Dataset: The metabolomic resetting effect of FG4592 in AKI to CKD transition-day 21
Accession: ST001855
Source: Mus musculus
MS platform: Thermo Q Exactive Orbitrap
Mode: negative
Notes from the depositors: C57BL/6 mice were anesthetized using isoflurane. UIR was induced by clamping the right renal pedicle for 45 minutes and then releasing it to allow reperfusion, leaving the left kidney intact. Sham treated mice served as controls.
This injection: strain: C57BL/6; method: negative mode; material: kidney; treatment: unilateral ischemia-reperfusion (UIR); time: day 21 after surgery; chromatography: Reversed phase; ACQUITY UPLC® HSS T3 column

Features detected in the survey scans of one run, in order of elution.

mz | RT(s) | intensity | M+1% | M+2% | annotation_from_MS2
134.046 | 715 | 7.6e5 | - | - |
141.922 | 716 | 2.5e6 | - | - |
116.070 | 717 | 9.6e5 | - | - |
237.116 | 719 | 3.7e6 | 11 | 3 |
136.890 | 719 | 2.4e6 | - | - |
134.893 | 721 | 8.6e6 | - | - |
149.993 | 721 | 6.7e6 | - | - |
128.034 | 721 | 2.7e6 | - | - | C5H6NO3-
141.922 | 721 | 2.5e6 | - | - |
381.232 | 721 | 1.9e6 | 20 | 5 |
164.071 | 721 | 1.3e6 | - | - | Phenylalanine, C9H11NO2 [M-H]-
134.046 | 722 | 7.4e5 | - | - |
130.086 | 723 | 2.0e6 | - | - |
134.893 | 727 | 8.4e6 | - | - |
141.922 | 727 | 2.6e6 | - | - |
128.034 | 727 | 2.4e6 | - | - |
101.023 | 727 | 1.2e6 | - | - |
463.198 | 728 | 5.8e6 | 28 | 5 |
513.190 | 728 | 1.6e6 | - | - |
116.070 | 728 | 1.0e6 | - | - |
261.117 | 730 | 2.9e6 | - | - |
590.250 | 731 | 6.6e7 | 61 | - |
613.253 | 731 | 1.8e6 | 70 | - |
404.248 | 731 | 7.7e5 | 22 | - |
392.248 | 731 | 7.6e5 | 23 | - |
89.023 | 733 | 1.3e6 | - | - |
216.853 | 733 | 1.3e6 | - | - |
103.039 | 734 | 1.9e6 | - | - | C4H7O3-
128.034 | 736 | 2.5e6 | - | - | C5H6NO3-
134.893 | 739 | 8.4e6 | - | - |
136.890 | 739 | 2.8e6 | - | - |
130.086 | 740 | 2.2e6 | - | - | C6H12NO2-
478.295 | 740 | 1.8e6 | 26 | - | LPE 18:1, C23H46NO7P [M-H]-
101.023 | 741 | 1.3e6 | - | - |
277.145 | 743 | 1.2e7 | 17 | 1 |
149.993 | 744 | 6.9e6 | - | - |
539.241 | 744 | 3.2e6 | 34 | - |
556.231 | 744 | 1.9e6 | - | - |
591.258 | 746 | 1.1e6 | 68 | - |
134.893 | 748 | 8.5e6 | - | - |
141.922 | 748 | 2.8e6 | 1 | - |
89.023 | 748 | 1.2e6 | - | - |
135.893 | 748 | 9.8e5 | - | - |
112.984 | 748 | 7.8e5 | - | - |
421.308 | 749 | 9.1e5 | - | - |
305.225 | 752 | 5.2e6 | 18 | - |
130.086 | 752 | 2.4e6 | - | - | C6H12NO2-
439.154 | 752 | 1.3e6 | - | - |
116.070 | 752 | 1.2e6 | - | - |
221.121 | 752 | 8.4e5 | - | - |
477.214 | 756 | 1.9e6 | 25 | - |
751.335 | 756 | 7.3e5 | 47 | 15 |
130.086 | 760 | 2.5e6 | - | - | C6H12NO2-
486.244 | 760 | 1.1e6 | - | - |
141.922 | 762 | 2.7e6 | - | - |
115.919 | 762 | 1.8e6 | - | - |
436.284 | 762 | 1.6e6 | 23 | 4 | C21H43NO6P-
134.893 | 763 | 8.3e6 | - | - |
149.993 | 763 | 8.0e6 | - | - |
193.086 | 763 | 1.4e6 | 9 | - |
804.362 | 765 | 2.6e6 | 53 | - |
779.366 | 766 | 4.1e6 | 44 | 13 |
136.890 | 766 | 2.5e6 | - | - |
297.153 | 766 | 1.2e6 | 15 | - |
265.148 | 768 | 5.0e6 | - | - |
329.249 | 768 | 2.3e6 | 24 | 3 | C22H34O2 [M-H]-
89.023 | 768 | 9.7e5 | - | - |
619.290 | 769 | 3.3e6 | 33 | 8 | LPI 20:4, C29H49O12P [M-H]-
544.269 | 769 | 2.2e6 | 30 | - | C26H44NO9P [M-H]-
239.060 | 769 | 1.9e6 | - | - |
103.039 | 769 | 1.7e6 | - | - | C4H7O3-
442.218 | 769 | 1.6e6 | - | - |
540.332 | 771 | 2.8e7 | 27 | 5 |
480.311 | 771 | 1.0e6 | 31 | 7 |
432.279 | 771 | 8.7e5 | 19 | - |
566.347 | 773 | 1.2e6 | 33 | - | LPC 18:1, C26H52NO7P [M+HCOO]-
619.290 | 776 | 2.7e6 | 33 | - |
544.269 | 776 | 1.5e6 | - | - |
101.023 | 776 | 1.1e6 | - | - |
568.269 | 776 | 8.7e5 | - | - |
491.230 | 779 | 8.7e5 | - | - |
134.893 | 780 | 8.2e6 | - | - |
141.922 | 780 | 2.5e6 | - | - |
130.086 | 780 | 2.5e6 | - | - | C6H12NO2-
101.023 | 780 | 1.4e6 | - | - |
135.893 | 780 | 9.8e5 | - | - |
164.071 | 782 | 1.9e6 | - | - | Phenylalanine, C9H11NO2 [M-H]-
279.197 | 783 | 9.3e6 | 19 | - | FA 17:3;O, C17H28O3 [M-H]-
149.993 | 786 | 9.5e6 | - | - |
311.169 | 786 | 6.4e6 | 19 | 4 |
555.274 | 786 | 5.2e6 | 32 | 7 | LPG 22:6, C28H45O9P [M-H]-
571.290 | 786 | 2.4e6 | - | - |
507.274 | 786 | 2.3e6 | 26 | - |
531.274 | 786 | 1.2e6 | 28 | - |
379.235 | 788 | 6.8e6 | 22 | 5 |
333.229 | 788 | 2.5e6 | 18 | 3 |
496.269 | 788 | 1.7e6 | 23 | - |
207.138 | 789 | 7.6e5 | 14 | - |
522.285 | 791 | 9.8e5 | - | - | C24H45NO9P-
128.034 | 793 | 2.3e6 | - | - | C5H6NO3-
507.274 | 793 | 1.8e6 | - | - |
116.070 | 793 | 1.3e6 | - | - |
130.086 | 794 | 2.6e6 | - | - | C6H12NO2-
136.890 | 796 | 5.2e6 | - | - |
135.030 | 796 | 9.7e5 | - | - |
395.244 | 796 | 8.0e5 | - | - |
705.330 | 797 | 1.1e7 | - | - |
136.998 | 797 | 7.8e5 | - | - |
505.245 | 799 | 3.4e6 | - | - |
191.107 | 799 | 2.6e6 | 16 | - |
405.090 | 799 | 1.8e6 | 24 | 11 |
101.023 | 799 | 1.0e6 | - | - |
359.084 | 799 | 9.1e5 | 26 | 17 |
141.922 | 800 | 3.4e6 | - | - |
132.899 | 800 | 1.5e6 | - | - |
462.300 | 800 | 1.3e6 | 25 | - |
522.284 | 800 | 9.4e5 | 29 | - |
134.893 | 802 | 2.9e7 | - | - |
136.890 | 802 | 9.1e6 | - | - |
353.201 | 802 | 3.7e6 | - | - |
135.893 | 802 | 3.4e6 | - | - |
375.276 | 804 | 1.5e7 | 21 | - |
429.195 | 804 | 1.3e7 | 26 | - |
115.919 | 804 | 4.4e6 | - | - |
437.108 | 804 | 3.0e6 | 28 | 49 |
365.247 | 804 | 2.8e6 | 21 | 57 |
135.970 | 804 | 1.1e6 | - | - |
515.086 | 804 | 9.1e5 | 33 | 45 |
531.318 | 804 | 8.6e5 | - | - | C27H47O10-
497.075 | 804 | 7.9e5 | 34 | 50 |
325.185 | 805 | 1.4e7 | 20 | 4 |
566.347 | 805 | 6.8e6 | 30 | - |
116.927 | 805 | 6.6e6 | - | - |
557.289 | 805 | 1.2e6 | 27 | - |
144.922 | 805 | 8.8e5 | - | - |
420.251 | 807 | 9.4e6 | - | - |
293.180 | 807 | 6.4e6 | - | - |
374.245 | 807 | 4.1e6 | 24 | - |
130.086 | 807 | 2.8e6 | - | - | C6H12NO2-
483.274 | 807 | 2.6e6 | 26 | - | LPG 16:0, C22H45O9P [M-H]-
128.034 | 807 | 2.3e6 | - | - |
116.070 | 807 | 1.5e6 | - | - |
135.030 | 807 | 9.5e5 | - | - | C5H3N4O-
117.927 | 807 | 7.7e5 | 10 | - |
397.227 | 808 | 1.4e6 | - | - |
137.890 | 808 | 1.1e6 | - | - |
99.924 | 808 | 7.3e5 | - | - |
149.993 | 810 | 1.2e7 | - | - |
447.137 | 810 | 5.6e6 | - | - |
421.227 | 810 | 4.1e6 | - | - |
141.922 | 810 | 3.8e6 | - | - |
509.289 | 810 | 2.0e6 | 28 | - |
464.127 | 810 | 1.6e6 | - | - |
211.133 | 811 | 8.2e5 | - | - | C12H19O3-
449.133 | 811 | 8.1e5 | - | - |
568.363 | 813 | 1.3e7 | 29 | 6 | C26H54NO7P [M+HCOO]-
401.131 | 813 | 2.2e6 | 29 | - |
355.265 | 813 | 8.4e5 | 24 | - |
459.203 | 814 | 6.9e6 | 29 | - |
281.213 | 814 | 1.1e6 | - | - |
653.303 | 814 | 7.6e5 | - | - |
485.283 | 816 | 4.3e6 | - | - |
136.998 | 819 | 9.2e5 | - | - |
135.893 | 819 | 8.3e5 | - | - |
134.893 | 820 | 7.1e6 | - | - |
141.922 | 820 | 2.9e6 | - | - |
114.055 | 820 | 1.0e6 | - | - |
339.200 | 822 | 7.5e6 | 19 | 4 |
653.303 | 824 | 1.3e6 | - | - |
114.055 | 825 | 1.0e6 | - | - |
599.322 | 827 | 1.1e7 | 29 | - |
305.249 | 830 | 1.3e7 | 21 | 2 |
134.893 | 830 | 6.2e6 | - | - |
317.212 | 830 | 3.4e6 | 24 | - |
459.203 | 830 | 1.7e6 | 23 | - |
141.922 | 831 | 2.8e6 | - | - |
524.300 | 833 | 7.4e6 | 27 | 5 |
473.283 | 834 | 1.4e7 | 30 | - |
524.279 | 834 | 5.4e6 | 28 | 6 |
810.531 | 834 | 8.7e5 | 47 | - |
378.277 | 836 | 2.7e6 | 12 | 4 |
121.998 | 836 | 8.2e5 | - | - |
850.562 | 836 | 7.6e5 | - | - | C47H81NO10P-
149.993 | 837 | 1.4e7 | 6 | - |
109.003 | 837 | 3.4e6 | - | - |
141.922 | 837 | 3.2e6 | - | - |
491.342 | 837 | 2.9e6 | 33 | 9 |
448.138 | 837 | 1.6e6 | - | - |
491.360 | 837 | 1.5e6 | 36 | - |
836.583 | 837 | 1.3e6 | - | - |
369.159 | 837 | 1.2e6 | - | - |
136.998 | 837 | 9.3e5 | - | - |
500.279 | 839 | 8.9e6 | - | - |
909.552 | 839 | 9.9e5 | - | - |
